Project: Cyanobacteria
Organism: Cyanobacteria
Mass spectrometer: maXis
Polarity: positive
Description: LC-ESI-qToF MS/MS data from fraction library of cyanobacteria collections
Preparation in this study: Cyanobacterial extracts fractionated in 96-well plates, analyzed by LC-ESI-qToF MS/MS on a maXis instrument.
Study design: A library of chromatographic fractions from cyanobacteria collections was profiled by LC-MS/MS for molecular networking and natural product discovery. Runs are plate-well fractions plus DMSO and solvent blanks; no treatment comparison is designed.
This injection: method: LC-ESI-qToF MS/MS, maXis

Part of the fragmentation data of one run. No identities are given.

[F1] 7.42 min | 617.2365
vs, above 50% of base peak: 107.972 122.077 132.028 132.986 251.208 272.167 287.132 289.183 304.116 451.264 457.328 461.884 557.420 565.269

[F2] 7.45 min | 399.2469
vs, above 50% of base peak: 150.058 227.176 229.036 279.123 299.153 351.299 397.227
s, 15-50%: 140.989 158.966 208.066 217.102 287.135 316.265 397.742

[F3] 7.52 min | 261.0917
vs, above 50% of base peak: 123.059 162.975 195.056 235.214 252.964 258.274 259.080 259.275
s, 15-50%: 107.965 143.996 205.080 221.028 237.971 259.105

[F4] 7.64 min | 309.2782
vs, above 50% of base peak: 113.126 139.110 143.025 149.026 158.963 184.112 201.085 226.950 234.052 244.921 265.093 289.188 306.169 307.262

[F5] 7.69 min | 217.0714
vs, above 50% of base peak: 104.860 118.039 133.075 142.099 149.061 192.994 199.087 201.082 215.094 215.120 215.175

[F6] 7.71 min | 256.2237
vs, above 50% of base peak: 91.052 96.077 107.084 121.105 129.055 133.084 135.114 186.927 192.886 213.930 217.082 230.133 237.171 254.241

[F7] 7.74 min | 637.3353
vs, above 50% of base peak: 121.063 134.996 143.061 200.099 221.161 234.918 310.264 362.934 406.945 569.311 610.866 620.278 633.487 635.371

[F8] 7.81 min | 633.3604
vs, above 50% of base peak: 144.065 158.958 294.955 430.914 630.369 631.365
s, 15-50%: 263.140 273.218 394.301 425.335 468.875 515.349 538.357 630.790

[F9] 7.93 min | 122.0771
vs, above 50% of base peak: 106.066 107.073
s, 15-50%: 100.013 120.082

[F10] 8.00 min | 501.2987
vs, above 50% of base peak: 226.950
s, 15-50%: 158.963 184.883 216.107 219.106 247.863 260.953 356.186 363.926 425.301 427.270 463.784 498.933 499.293

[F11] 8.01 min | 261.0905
vs, above 50% of base peak: 216.121 259.280
s, 15-50%: 193.808 199.950 207.088 258.277 259.079 259.092 259.173

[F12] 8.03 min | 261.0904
vs, above 50% of base peak: 77.990 213.070 259.114 259.285
s, 15-50%: 115.073 157.123 181.959 183.067 197.977 201.082 202.895 237.879 258.273 259.067

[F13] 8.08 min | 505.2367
vs, above 50% of base peak: 305.169 443.308 444.315
s, 15-50%: 210.966 226.946 246.861 247.982 281.262 425.302 426.308 454.196 461.319 462.330 487.303

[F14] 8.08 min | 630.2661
vs, above 50% of base peak: 487.305 612.350
s, 15-50%: 158.965 166.045 172.075 288.914 425.297 469.294 470.293 488.304 514.184 557.320 568.360 586.362

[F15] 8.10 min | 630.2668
vs, above 50% of base peak: 425.300 487.300 488.305 612.344
s, 15-50%: 166.052 226.955 407.292 424.899 430.220 430.912 469.290 568.360 586.361 613.355

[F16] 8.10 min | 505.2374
vs, above 50% of base peak: 425.302 443.310
s, 15-50%: 115.075 155.072 250.196 299.174 304.077 331.029 362.845 392.911 421.208 438.159 441.263 487.309

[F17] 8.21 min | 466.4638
vs, above 50% of base peak: 242.290 252.161 265.966 396.814 431.261 463.193 463.284
s, 15-50%: 155.047 163.081 309.182 316.208 327.077 434.203 442.192

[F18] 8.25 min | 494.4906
vs, above 50% of base peak: 226.955 288.921
s, 15-50%: 111.046 176.136 220.930 271.150 287.978 384.025 405.821 411.214 468.952 475.958 491.193 492.301

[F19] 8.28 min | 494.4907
vs, above 50% of base peak: 288.918 308.063 356.914 492.735
s, 15-50%: 199.171 215.084 226.950 327.225 338.910 417.172 432.803 437.223 491.741 492.291

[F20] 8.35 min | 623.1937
vs, above 50% of base peak: 167.103 226.943 449.256 503.228 531.227 531.304 532.242 549.245 551.262 553.242 559.227 578.246 605.276 621.396

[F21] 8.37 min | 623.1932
vs, above 50% of base peak: 477.228 503.243 504.234 531.235 551.258 559.236 605.271 606.273
s, 15-50%: 476.220 485.223 486.211 494.221 549.253 560.237

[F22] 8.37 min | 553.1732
vs, above 50% of base peak: 117.083 551.114 551.349
s, 15-50%: 247.250 294.929 327.858 342.295 425.783 469.897 482.253 485.294 493.128 524.765 551.623

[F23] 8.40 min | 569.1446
vs, above 50% of base peak: 362.926 430.902
s, 15-50%: 177.112 220.141 226.949 278.282 285.059 324.280 357.844 361.206 369.879 457.353 565.382 567.043

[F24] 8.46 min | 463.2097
vs, above 50% of base peak: 185.108 226.951 240.261 242.286 243.206 260.196 262.928 314.936 343.681 365.154 423.143 424.192 425.217 441.896

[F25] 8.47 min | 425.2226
vs, above 50% of base peak: 160.062 199.135 224.932 287.972 288.914 335.057 343.139 381.333 382.849 425.227
s, 15-50%: 135.119 220.931 273.031 423.243

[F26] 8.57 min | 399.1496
vs, above 50% of base peak: 128.951 129.066 243.066 253.142 261.063 265.955 270.273 281.256 300.149 346.676 357.147 358.372 382.397 397.243

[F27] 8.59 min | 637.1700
vs, above 50% of base peak: 158.963 226.952 362.931 430.916 431.909 547.230 569.321
s, 15-50%: 234.927 347.902 466.233 467.226 499.159 543.740 634.458

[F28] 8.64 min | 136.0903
vs, above 50% of base peak: 121.087
s, 15-50%: 55.936 88.881 92.047 103.953 106.060 107.078 109.080 120.078 121.965 130.085 134.098 136.087

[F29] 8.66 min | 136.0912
vs, above 50% of base peak: 121.088
s, 15-50%: 126.961
m, 4-15%: 106.061 107.068 120.087 134.098

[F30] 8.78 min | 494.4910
vs, above 50% of base peak: 158.964 242.288 270.309 294.943 299.688 332.218 348.126 356.903 357.202 383.842 395.227 430.782 481.275 491.302

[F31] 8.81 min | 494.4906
vs, above 50% of base peak: 144.079 166.091 226.946 242.274 242.297 270.990 313.130 327.200 344.958 425.122 463.282 491.287 492.571 492.784

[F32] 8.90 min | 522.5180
vs, above 50% of base peak: 184.885 185.882 188.100 201.074 207.988 234.214 252.875 289.917 385.229 464.519 486.763 503.311 519.293 519.350

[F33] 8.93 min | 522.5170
vs, above 50% of base peak: 210.112 243.938 268.301 421.826 460.303 496.922 499.965 503.321 520.334
s, 15-50%: 271.934 354.218 437.177 457.307 520.540

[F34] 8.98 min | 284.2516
vs, above 50% of base peak: 224.013 247.168 267.197

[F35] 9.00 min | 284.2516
vs, above 50% of base peak: 102.097 114.091 155.106 156.980 157.095 210.100 222.987 228.196 229.072 236.264 242.173 261.246 282.272

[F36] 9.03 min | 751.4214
vs, above 50% of base peak: 495.286 497.308
s, 15-50%: 149.136 255.210 288.912 332.225 386.846 455.292 467.541 469.270 475.317 602.027 602.877 619.815

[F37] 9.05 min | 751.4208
vs, above 50% of base peak: 226.948 265.970 495.288 497.307
s, 15-50%: 193.080 203.052 243.081 346.919 494.556 550.479 652.446 709.391 711.370 714.403

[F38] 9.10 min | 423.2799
vs, above 50% of base peak: 239.142 421.233
s, 15-50%: 157.041 242.186 256.263 268.963 274.147 285.130 304.824 311.865 331.218 355.845 387.841 421.112

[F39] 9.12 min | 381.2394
vs, above 50% of base peak: 109.099
s, 15-50%: 95.087 134.989 158.969 167.036 242.905 264.870 268.845 289.169 301.212 335.858 347.265 349.210 378.784

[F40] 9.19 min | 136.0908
vs, above 50% of base peak: 121.089
s, 15-50%: 94.061 99.933 106.072 107.061 120.079 122.089 134.098

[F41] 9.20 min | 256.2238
vs, above 50% of base peak: 195.914 213.921 238.245 253.312

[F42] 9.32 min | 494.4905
vs, above 50% of base peak: 129.990 226.951 463.277 492.288 492.558
s, 15-50%: 199.093 242.287 270.967 271.324 288.923 366.040 422.071 488.416 491.177

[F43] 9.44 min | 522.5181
vs, above 50% of base peak: 356.926 455.279 520.578
s, 15-50%: 271.320 283.049 307.110 320.906 362.928 383.908 451.300 464.518 504.310 518.824 519.540

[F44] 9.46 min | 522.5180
vs, above 50% of base peak: 133.083 185.151 199.107 270.313 272.706 281.249 385.181 388.841 455.402 481.238 485.290 488.324 491.300 520.573

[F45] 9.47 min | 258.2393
vs, above 50% of base peak: 256.261 256.298
s, 15-50%: 165.062 177.110 179.187 189.166 190.169 238.260 240.267

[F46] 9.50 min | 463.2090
vs, above 50% of base peak: 166.142 167.044 226.957 261.938 267.246 283.255 303.142 314.188 390.211 393.234 407.215 440.850 447.766 461.313

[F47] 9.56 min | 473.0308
vs, above 50% of base peak: 471.104
s, 15-50%: 172.113
m, 4-15%: 116.051 173.122 174.101 288.032
w, below 4%: 177.115 270.022 270.983 286.041 337.137 362.239 443.205 451.263

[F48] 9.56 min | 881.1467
vs, above 50% of base peak: 471.104 473.101
s, 15-50%: 172.115 472.109
m, 4-15%: 173.116 226.954 288.034 430.916 474.105 475.094 476.105
w, below 4%: 466.548 467.544 663.958

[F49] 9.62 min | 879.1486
vs, above 50% of base peak: 471.103 473.101
s, 15-50%: 158.963 172.115 226.952 472.109 475.104
m, 4-15%: 116.051 152.149 173.121 200.947 286.042 474.100 476.107

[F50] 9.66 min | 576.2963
vs, above 50% of base peak: 320.328 562.556 565.385 573.910
s, 15-50%: 189.092 243.150 311.137 437.236 442.892 532.575 546.821 556.509 560.718 574.393

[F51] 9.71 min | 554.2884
vs, above 50% of base peak: 417.253 551.354 551.636 552.356 552.399
s, 15-50%: 197.982 220.924 232.126 265.959 331.170 333.942 440.904 524.988 543.373

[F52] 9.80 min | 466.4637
vs, above 50% of base peak: 194.027 201.080 243.951 265.958 265.985 319.145 375.866 399.279 399.980 425.865 463.299 463.394 463.776 464.305

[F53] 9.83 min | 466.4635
vs, above 50% of base peak: 463.294 463.774 464.298
s, 15-50%: 155.067 158.960 243.292 243.935 244.924 307.714 323.224 401.022 451.377 463.264 464.280

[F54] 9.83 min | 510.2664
vs, above 50% of base peak: 508.576
s, 15-50%: 150.124 158.962 161.118 211.238 303.155 303.807 358.273 432.952 448.705 480.521 505.836 507.251 507.314

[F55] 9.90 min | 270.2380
vs, above 50% of base peak: 86.064 134.999 149.133 167.108
s, 15-50%: 108.079 187.931 189.996 193.193 204.064 205.080 215.142 223.169 229.958 246.153

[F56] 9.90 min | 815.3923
vs, above 50% of base peak: 158.962 200.950 226.946 265.966 277.020 362.921 404.913 428.109 523.722 566.892 608.483 636.365 637.108 682.829

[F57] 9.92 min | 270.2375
vs, above 50% of base peak: 118.968 134.996 140.102 152.046 182.956 189.993 201.040 203.065 252.287

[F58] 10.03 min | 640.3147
vs, above 50% of base peak: 158.963 226.947 283.254 299.061
s, 15-50%: 151.037 283.988 336.256 344.205 417.339 505.841 508.368 512.256 550.241 638.244

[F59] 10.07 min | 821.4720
vs, above 50% of base peak: 200.956 226.952 270.977 320.875 332.959 362.937 431.917 583.980 819.530
s, 15-50%: 268.966 378.273 401.928 646.869 817.510

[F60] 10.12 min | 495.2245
vs, above 50% of base peak: 226.952 492.549
s, 15-50%: 90.975 158.966 185.121 188.098 205.126 242.837 243.300 362.922 492.289 493.217 493.301 493.554

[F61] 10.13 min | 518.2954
vs, above 50% of base peak: 251.066 270.310 305.134 361.199 473.320 474.321
s, 15-50%: 177.055 190.013 226.950 363.195 375.959 418.275 433.218 443.462

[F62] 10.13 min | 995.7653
vs, above 50% of base peak: 522.596 523.599
s, 15-50%: 158.961 524.601
m, 4-15%: 107.967 200.962 226.950 430.910 468.506 474.311 520.583 521.471 602.546 603.548

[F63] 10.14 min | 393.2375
vs, above 50% of base peak: 149.022
s, 15-50%: 167.033
m, 4-15%: 140.045 150.024 151.026 186.113 188.990 197.073 206.150 307.131 307.829 350.270 358.759 391.185

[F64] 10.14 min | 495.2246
vs, above 50% of base peak: 226.947 492.543
s, 15-50%: 109.103 172.067 226.264 300.334 306.890 360.053 413.265 427.253 447.875 464.263 492.305 493.311

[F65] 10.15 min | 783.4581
vs, above 50% of base peak: 393.294 413.263
s, 15-50%: 226.951 394.301
m, 4-15%: 301.141 395.308 397.253 414.261 415.231 415.267 510.788 717.383 750.483 779.571

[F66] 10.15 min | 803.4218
vs, above 50% of base peak: 413.263
s, 15-50%: 414.264
m, 4-15%: 226.948 243.944 261.262 273.129 301.137 302.143 400.217 415.273 702.866 799.467
w, below 4%: 189.013 261.133

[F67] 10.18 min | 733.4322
vs, above 50% of base peak: 226.947 430.907
s, 15-50%: 107.032 158.961 173.078 205.083 252.878 256.953 307.828 317.124 362.939 403.951 436.947 663.417

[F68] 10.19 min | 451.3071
vs, above 50% of base peak: 226.949 413.269 414.271
s, 15-50%: 128.141 141.161 165.090 198.955 200.848 210.120 255.209 375.190 381.305 393.215 448.376

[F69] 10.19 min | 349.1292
vs, above 50% of base peak: 135.116 179.061 188.062 218.177 259.861 308.968 309.220 320.265 347.171 347.245 347.338

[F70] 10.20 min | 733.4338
vs, above 50% of base peak: 158.961 226.951
s, 15-50%: 209.083 241.158 242.917 286.309 287.172 291.243 491.352 550.553 667.535 685.279 687.422 725.930

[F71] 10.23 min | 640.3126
vs, above 50% of base peak: 115.109 162.942 283.264 311.300 312.930 353.058 373.239 430.910 553.282 570.302 637.394
s, 15-50%: 287.146 357.303 595.309

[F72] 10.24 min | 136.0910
vs, above 50% of base peak: 121.087
s, 15-50%: 106.067 107.075 108.081 120.079
m, 4-15%: 83.996 109.072 120.097 134.096

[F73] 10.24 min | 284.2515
vs, above 50% of base peak: 69.019 138.058 154.156 165.085 217.096 221.937 237.168 252.297 266.289

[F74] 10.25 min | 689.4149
vs, above 50% of base peak: 209.040 210.129 245.226 263.202 301.906 341.262 352.908 411.159 420.878 605.768 622.534 623.545 687.417 687.479

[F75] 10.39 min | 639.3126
vs, above 50% of base peak: 129.879 225.114 226.949 243.113 283.261 311.289 316.721 431.917 432.857 472.968 483.266 500.854 569.313 637.385

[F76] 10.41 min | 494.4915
vs, above 50% of base peak: 158.961 226.951 362.929 492.550
s, 15-50%: 281.102 288.914 427.284 437.232 455.136 455.305 463.283 488.332 491.300 492.303

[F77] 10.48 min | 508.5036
vs, above 50% of base peak: 113.139 177.121 188.114 226.949 306.898 371.162 441.289 442.310 444.254 449.790 471.115 479.265 505.306 506.580

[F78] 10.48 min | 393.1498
vs, above 50% of base peak: 129.998 158.969 174.088 226.948 236.816 329.251 332.084 349.032 355.166 378.664 391.242
s, 15-50%: 236.100 390.260 391.201

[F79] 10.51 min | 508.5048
vs, above 50% of base peak: 188.100 212.031 226.943 244.118 256.260 270.313 306.893 311.924 341.243 371.156 374.878 420.258 426.255 451.817

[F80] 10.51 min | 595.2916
vs, above 50% of base peak: 525.285
s, 15-50%: 158.959 184.887 226.950 252.874 266.018 320.871 429.263 430.901 456.001 515.250 562.377 587.919 593.407

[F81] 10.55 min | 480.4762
vs, above 50% of base peak: 441.297
s, 15-50%: 228.234 228.286 256.262 258.284 273.143 276.333 311.208 322.971 412.141 439.132 443.293 478.321 478.804

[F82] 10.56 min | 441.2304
vs, above 50% of base peak: 406.726 439.269
s, 15-50%: 158.957 304.967 306.897 371.175 372.184 374.156 389.214 399.177 409.189 438.198 438.236 438.783

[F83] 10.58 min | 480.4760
vs, above 50% of base peak: 441.297
s, 15-50%: 107.962 226.953 256.266 284.291 442.295 449.158
m, 4-15%: 128.110 129.993 155.139 166.089 229.269 241.277 242.283

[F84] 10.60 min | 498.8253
vs, above 50% of base peak: 226.976
s, 15-50%: 362.965 496.602
m, 4-15%: 121.081 158.981 227.979 243.253 265.992 294.970 430.956 441.348 463.832 496.882 497.301

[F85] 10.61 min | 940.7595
vs, above 50% of base peak: 522.653 523.656
s, 15-50%: 226.975 265.986 362.961 430.954 937.639
m, 4-15%: 227.978 466.921 477.377 525.452 667.922 678.006 938.656

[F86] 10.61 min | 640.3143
vs, above 50% of base peak: 130.002 147.072 158.984 226.970 265.992 283.293 284.293 299.356 301.173 301.262 308.926 320.903 569.377 575.434

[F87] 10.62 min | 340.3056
vs, above 50% of base peak: 134.032 141.070 163.160 217.123 225.904 236.168 270.731 271.091 272.998 273.169 302.908 323.195 327.236 337.209

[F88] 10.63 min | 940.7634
vs, above 50% of base peak: 522.652
s, 15-50%: 226.974 523.654
m, 4-15%: 265.989 362.960 430.958 441.032 498.948 524.654 536.663 634.943 681.579 937.654 938.632

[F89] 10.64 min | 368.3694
vs, above 50% of base peak: 184.906 203.150 301.232 321.255 365.383
s, 15-50%: 127.018 144.097 252.895 298.165 301.034 302.174 328.227

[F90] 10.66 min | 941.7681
vs, above 50% of base peak: 522.596
s, 15-50%: 226.949 523.600
m, 4-15%: 129.988 227.968 294.937 362.919 430.909 457.281 458.273 520.570 524.605 586.184 939.550

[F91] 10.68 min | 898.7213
vs, above 50% of base peak: 480.548
s, 15-50%: 226.949 430.916 481.551 482.558
m, 4-15%: 158.961 367.256 388.853 483.549 624.854 644.574 694.852 726.699 895.612
